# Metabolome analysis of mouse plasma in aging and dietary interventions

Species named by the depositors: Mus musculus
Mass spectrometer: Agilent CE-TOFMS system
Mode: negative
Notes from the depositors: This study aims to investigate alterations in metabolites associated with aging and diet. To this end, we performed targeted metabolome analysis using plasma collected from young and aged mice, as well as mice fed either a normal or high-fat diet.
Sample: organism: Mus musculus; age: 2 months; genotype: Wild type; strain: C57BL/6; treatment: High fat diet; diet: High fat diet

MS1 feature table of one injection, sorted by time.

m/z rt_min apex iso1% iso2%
61.473 2.48 1.8e3 - -
118.629 2.48 1.7e3 - -
117.984 2.48 1.5e3 - -
60.167 2.49 6.8e3 - -
61.692 2.49 1.5e3 - -
123.990 2.52 2.0e3 - -
60.818 2.58 2.7e3 - -
121.779 2.59 1.5e3 - -
59.983 2.60 1.5e4 - -
58.972 2.60 4.1e3 - -
58.852 2.60 4.0e3 - -
92.325 2.60 3.0e3 - -
61.191 2.60 2.3e3 - -
61.427 2.60 1.8e3 - -
77.995 2.61 4.6e3 - -
121.176 2.62 2.5e3 - -
120.639 2.63 3.4e3 - -
60.782 2.63 2.9e3 - -
60.909 2.63 2.6e3 - -
60.148 2.64 7.2e3 - -
120.767 2.64 2.8e3 - -
118.199 2.64 2.1e3 - -
61.747 2.64 1.4e3 - -
60.121 2.65 8.6e3 - -
60.166 2.65 6.8e3 - -
60.900 2.65 2.6e3 - -
121.484 2.65 1.7e3 - -
122.043 2.67 2.9e3 - -
106.022 2.67 1.9e3 - -
118.287 2.67 1.9e3 - -
58.678 2.68 4.3e3 - -
61.546 2.68 1.8e3 - -
60.510 2.69 4.0e3 - -
60.664 2.69 3.1e3 - -
61.227 2.70 2.2e3 - -
123.989 2.70 2.2e3 - -
92.404 2.71 2.4e3 - -
120.882 2.71 2.4e3 - -
59.864 2.72 8.8e3 - -
92.191 2.72 4.8e3 - -
92.219 2.72 4.0e3 - -
58.617 2.73 3.6e3 - -
59.955 2.74 7.3e3 - -
682.022 2.74 1.7e3 - -
155.000 2.74 1.6e3 - -
59.778 2.75 1.1e4 - -
92.448 2.75 2.2e3 - -
96.970 2.75 1.5e3 - -
61.820 2.75 1.4e3 - -
61.866 2.75 1.4e3 - -
118.927 2.78 1.6e3 - -
94.992 2.78 1.5e3 - -
60.705 2.79 2.9e3 - -
60.185 2.80 6.3e3 - -
120.575 2.80 3.4e3 - -
59.983 2.81 1.5e4 - -
60.628 2.81 3.6e3 - -
294.976 2.81 2.2e3 - -
72.994 2.81 1.6e3 - -
61.930 2.81 1.4e3 - -
58.536 2.82 2.8e3 - -
106.022 2.82 2.2e3 - -
61.282 2.82 2.0e3 - -
123.994 2.83 1.9e3 - -
61.591 2.83 1.6e3 - -
92.133 2.84 1.1e4 - -
61.213 2.84 2.3e3 - -
92.576 2.84 1.9e3 - -
61.386 2.84 1.8e3 - -
61.564 2.84 1.7e3 - -
60.247 2.85 5.7e3 - -
120.703 2.85 3.0e3 - -
61.848 2.85 1.4e3 - -
92.292 2.87 3.4e3 - -
61.500 2.87 1.7e3 - -
61.236 2.89 2.2e3 - -
60.601 2.90 3.4e3 - -
118.934 2.90 1.8e3 - -
60.113 2.91 8.5e3 - -
61.300 2.91 2.0e3 - -
121.644 2.91 1.6e3 - -
60.755 2.92 3.1e3 - -
121.484 2.92 1.7e3 - -
92.314 2.93 3.3e3 - -
60.963 2.94 2.3e3 - -
118.098 2.94 1.9e3 - -
61.775 2.95 1.5e3 - -
94.991 2.97 1.6e3 - -
120.933 2.98 2.5e3 - -
137.048 2.98 2.2e3 - -
118.959 2.99 1.7e3 - -
61.573 2.99 1.6e3 - -
123.994 3.00 1.9e3 - -
121.689 3.00 1.5e3 - -
60.275 3.01 5.7e3 - -
60.700 3.01 3.1e3 - -
120.703 3.02 3.2e3 - -
61.090 3.02 3.1e3 - -
58.937 3.03 4.4e3 - -
155.000 3.03 1.7e3 - -
61.637 3.03 1.5e3 - -
60.167 3.04 6.9e3 - -
60.383 3.05 4.5e3 - -
92.342 3.05 2.9e3 - -
58.906 3.08 3.9e3 - -
60.850 3.09 2.7e3 - -
118.142 3.09 2.0e3 - -
96.974 3.09 1.6e3 - -
120.895 3.10 2.5e3 - -
118.578 3.10 1.9e3 - -
91.035 3.10 1.7e3 - -
61.656 3.11 1.5e3 - -
60.918 3.12 2.5e3 - -
121.535 3.12 1.7e3 - -
92.292 3.13 3.2e3 - -
60.185 3.14 6.5e3 - -
120.447 3.14 4.0e3 - -
682.019 3.14 1.5e3 - -
92.147 3.16 1.1e4 - -
92.426 3.17 2.4e3 - -
118.338 3.17 2.0e3 - -
155.004 3.18 1.9e3 - -
60.293 3.20 5.3e3 - -
58.972 3.20 4.5e3 - -
60.827 3.20 2.7e3 - -
92.337 3.21 3.0e3 - -
92.672 3.21 1.5e3 - -
123.990 3.22 2.3e3 - -
58.723 3.24 4.3e3 - -
58.816 3.24 4.0e3 - -
60.514 3.24 3.9e3 - -
58.652 3.26 3.7e3 - -
121.651 3.26 1.5e3 - -
121.182 3.29 2.5e3 - -
61.254 3.30 2.2e3 - -
118.933 3.30 1.8e3 - -
61.573 3.31 1.7e3 - -
59.837 3.32 9.1e3 - -
58.705 3.33 3.8e3 - -
61.090 3.33 3.0e3 - -
123.994 3.33 2.0e3 - -
60.809 3.34 2.7e3 - -
144.996 3.36 2.5e3 - -
118.490 3.36 1.8e3 - -
144.991 3.37 3.2e3 - -
58.494 3.37 2.1e3 - -
92.133 3.38 1.1e4 - -
92.163 3.38 5.6e3 - -
121.509 3.39 1.6e3 - -
77.994 3.40 4.4e3 - -
60.836 3.40 2.6e3 - -
86.003 3.40 1.7e3 - -
61.738 3.41 1.4e3 - -
60.501 3.42 4.0e3 - -
91.034 3.42 1.9e3 - -
60.392 3.43 4.4e3 - -
60.185 3.46 6.6e3 - -
120.780 3.46 2.8e3 - -
118.363 3.46 1.9e3 - -
121.446 3.46 1.9e3 - -
58.616 3.47 3.5e3 - -
682.024 3.47 1.6e3 - -
120.550 3.48 3.8e3 - -
120.985 3.48 2.3e3 - -
61.163 3.51 2.5e3 - -
61.231 3.51 2.1e3 - -
58.942 3.52 4.6e3 - -
121.497 3.53 1.8e3 - -
60.167 3.54 6.8e3 - -
58.732 3.54 4.0e3 - -
92.308 3.54 3.2e3 - -
92.337 3.54 3.2e3 - -
118.642 3.54 1.7e3 - -
121.625 3.54 1.7e3 - -
58.968 3.56 4.3e3 - -
118.933 3.58 1.6e3 - -
65.999 3.58 1.4e3 - -
121.779 3.59 1.4e3 - -
92.163 3.60 5.5e3 - -
60.275 3.60 5.1e3 - -
92.270 3.60 4.0e3 - -
92.133 3.61 1.1e4 - -
60.113 3.61 8.6e3 - -
682.030 3.61 1.4e3 - -
60.569 3.62 3.5e3 - -
134.048 3.62 2.2e3 - -
155.005 3.63 1.5e3 - -
120.767 3.65 2.7e3 - -
60.320 3.66 4.9e3 - -
120.575 3.66 3.4e3 - -
60.959 3.66 2.3e3 - -
59.955 3.67 7.3e3 - -
91.035 3.67 1.8e3 - -
77.024 3.67 1.8e3 - -
118.781 3.67 1.7e3 - -
60.094 3.69 9.6e3 - -
92.214 3.69 4.1e3 - -
58.812 3.69 3.9e3 - -
92.337 3.69 2.8e3 - -
120.837 3.69 2.6e3 - -
120.946 3.69 2.5e3 - -
59.878 3.70 8.1e3 - -
120.174 3.70 7.2e3 - -
119.938 3.71 6.6e3 - -
60.809 3.71 2.7e3 - -
134.044 3.72 2.8e3 - -
121.234 3.73 2.2e3 - -
155.000 3.73 1.6e3 - -
118.819 3.73 1.5e3 - -
60.746 3.75 2.9e3 - -
118.288 3.75 2.0e3 - -
58.674 3.76 4.0e3 - -
61.418 3.76 1.8e3 - -
60.964 3.77 2.4e3 - -
144.996 3.78 2.6e3 - -
118.123 3.78 2.0e3 - -
60.185 3.79 6.6e3 - -
60.537 3.80 3.9e3 - -
120.588 3.80 3.4e3 - -
60.737 3.80 3.0e3 - -
60.682 3.81 3.1e3 - -
118.174 3.81 1.9e3 - -
119.989 3.82 6.2e3 - -
120.556 3.82 3.6e3 - -
123.990 3.82 2.1e3 - -
106.022 3.82 1.9e3 - -
60.130 3.85 8.1e3 - -
58.598 3.86 3.5e3 - -
61.090 3.86 2.9e3 - -
155.004 3.86 1.8e3 - -
119.848 3.87 7.6e3 - -
61.154 3.87 2.3e3 - -
137.048 3.88 2.1e3 - -
123.994 3.88 2.0e3 - -
121.356 3.88 1.9e3 - -
94.992 3.88 1.6e3 - -
91.036 3.89 1.8e3 - -
92.493 3.90 1.9e3 - -
59.980 3.91 1.4e4 - -
60.121 3.91 8.4e3 - -
59.689 3.92 1.2e4 - -
60.149 3.92 6.9e3 - -
60.759 3.92 2.9e3 - -
61.404 3.92 1.9e3 - -
61.491 3.92 1.8e3 - -
118.629 3.92 1.7e3 - -
120.895 3.93 2.6e3 - -
58.489 3.93 2.0e3 - -
121.471 3.93 1.8e3 - -
58.861 3.95 3.9e3 - -
120.384 3.96 4.6e3 - -
60.628 3.96 3.4e3 - -
121.856 3.96 1.4e3 - -
92.147 3.97 1.0e4 - -
60.257 3.97 5.7e3 - -
118.528 3.97 1.8e3 - -
118.800 3.97 1.6e3 - -
119.892 3.98 7.5e3 - -
120.422 3.98 4.2e3 - -
60.782 3.98 3.0e3 - -
118.928 3.98 1.7e3 - -
61.090 3.99 3.1e3 - -
118.477 4.00 1.8e3 - -
61.528 4.00 1.8e3 - -
118.642 4.00 1.7e3 - -
96.970 4.00 1.6e3 - -
59.698 4.01 1.3e4 - -
60.356 4.01 4.7e3 - -
120.370 4.01 4.7e3 - -
58.942 4.01 4.5e3 - -
120.282 4.02 5.3e3 - -
58.884 4.02 3.9e3 - -
121.138 4.02 2.7e3 - -
92.426 4.02 2.3e3 - -
61.839 4.02 1.5e3 - -
60.185 4.03 6.4e3 - -
58.705 4.05 4.0e3 - -
58.732 4.05 4.0e3 - -
60.293 4.06 5.3e3 - -
60.859 4.06 2.8e3 - -
77.994 4.07 4.3e3 - -
73.030 4.07 1.4e3 - -
92.370 4.08 3.0e3 - -
61.719 4.08 1.6e3 - -
120.358 4.09 4.7e3 - -
91.034 4.09 1.9e3 - -
121.202 4.10 2.3e3 - -
106.022 4.10 1.9e3 - -
120.435 4.11 4.3e3 - -
118.376 4.13 1.9e3 - -
123.994 4.13 1.9e3 - -
120.818 4.15 2.6e3 - -
118.934 4.15 1.9e3 - -
118.718 4.15 1.5e3 - -
60.338 4.16 5.0e3 - -
58.972 4.16 4.5e3 - -
121.459 4.17 1.8e3 - -
60.614 4.19 3.6e3 - -
60.185 4.20 6.6e3 - -
58.825 4.20 4.1e3 - -
121.241 4.20 2.2e3 - -
58.696 4.21 4.1e3 - -
59.983 4.22 1.5e4 - -
60.592 4.24 3.4e3 - -
121.228 4.24 2.1e3 - -
61.282 4.25 2.2e3 - -
121.311 4.25 2.1e3 - -
92.133 4.27 1.1e4 - -
92.163 4.27 5.8e3 - -
60.492 4.27 3.8e3 - -
60.891 4.27 2.5e3 - -
121.702 4.28 1.5e3 - -
152.060 4.29 2.2e3 - -
121.465 4.29 1.8e3 - -
77.023 4.29 1.7e3 - -
60.121 4.30 8.3e3 - -
144.991 4.30 2.6e3 - -
60.211 4.31 6.0e3 - -
123.994 4.31 2.0e3 - -
118.300 4.31 1.9e3 - -
61.491 4.31 1.9e3 - -
58.660 4.35 3.7e3 - -
137.048 4.35 2.0e3 - -
58.687 4.36 4.1e3 - -
58.643 4.36 3.9e3 - -
121.587 4.36 1.7e3 - -
94.991 4.36 1.5e3 - -
60.945 4.38 2.4e3 - -
121.728 4.38 1.5e3 - -
120.716 4.40 3.0e3 - -
62.026 4.40 2.5e3 - -
121.420 4.40 1.8e3 - -
60.524 4.41 3.9e3 - -
92.314 4.41 3.2e3 - -
144.996 4.41 3.1e3 - -
118.489 4.41 1.9e3 - -
60.149 4.42 6.8e3 - -
194.984 4.42 3.3e3 - -
91.038 4.42 2.7e3 - -
120.786 4.44 3.0e3 - -
58.781 4.46 4.3e3 - -
60.727 4.46 2.9e3 - -
61.122 4.46 2.6e3 - -
60.167 4.47 6.7e3 - -
60.338 4.47 5.0e3 - -
120.934 4.47 2.4e3 - -
118.363 4.47 1.9e3 - -
123.990 4.48 1.8e3 - -
65.997 4.48 1.6e3 - -
61.738 4.48 1.5e3 - -
92.163 4.49 5.9e3 - -
120.511 4.50 3.8e3 - -
60.655 4.50 3.4e3 - -
137.048 4.50 2.0e3 - -
144.991 4.51 2.7e3 - -
92.639 4.52 1.5e3 - -
60.185 4.54 6.7e3 - -
120.856 4.54 2.5e3 - -
58.501 4.54 2.2e3 - -
144.996 4.55 3.1e3 - -
92.247 4.57 3.9e3 - -
121.189 4.57 2.3e3 - -
61.191 4.58 2.4e3 - -
120.173 4.59 7.3e3 - -
120.441 4.59 4.1e3 - -
123.994 4.59 1.9e3 - -
118.603 4.59 1.9e3 - -
121.657 4.59 1.5e3 - -
120.243 4.60 5.5e3 - -
92.147 4.61 1.1e4 - -
120.409 4.61 4.5e3 - -
120.985 4.61 2.4e3 - -
58.968 4.62 4.2e3 - -
58.857 4.62 4.1e3 - -
61.108 4.62 3.0e3 - -
61.218 4.62 2.2e3 - -
152.064 4.62 2.1e3 - -
137.044 4.62 2.0e3 - -
682.022 4.62 1.7e3 - -
61.090 4.64 3.1e3 - -
60.959 4.64 2.4e3 - -
60.755 4.65 2.9e3 - -
121.490 4.65 1.7e3 - -
59.693 4.66 1.3e4 - -
92.133 4.66 1.1e4 - -
59.842 4.66 8.9e3 - -
120.345 4.66 5.0e3 - -
118.016 4.66 1.7e3 - -
59.788 4.67 1.0e4 - -
120.428 4.67 4.4e3 - -
121.317 4.67 1.9e3 - -
682.029 4.67 1.6e3 - -
194.984 4.68 3.2e3 - -
120.799 4.68 2.9e3 - -
121.369 4.68 1.9e3 - -
60.113 4.69 8.7e3 - -
61.861 4.69 1.4e3 - -
121.522 4.70 1.6e3 - -
119.873 4.71 7.9e3 - -
60.288 4.73 5.6e3 - -
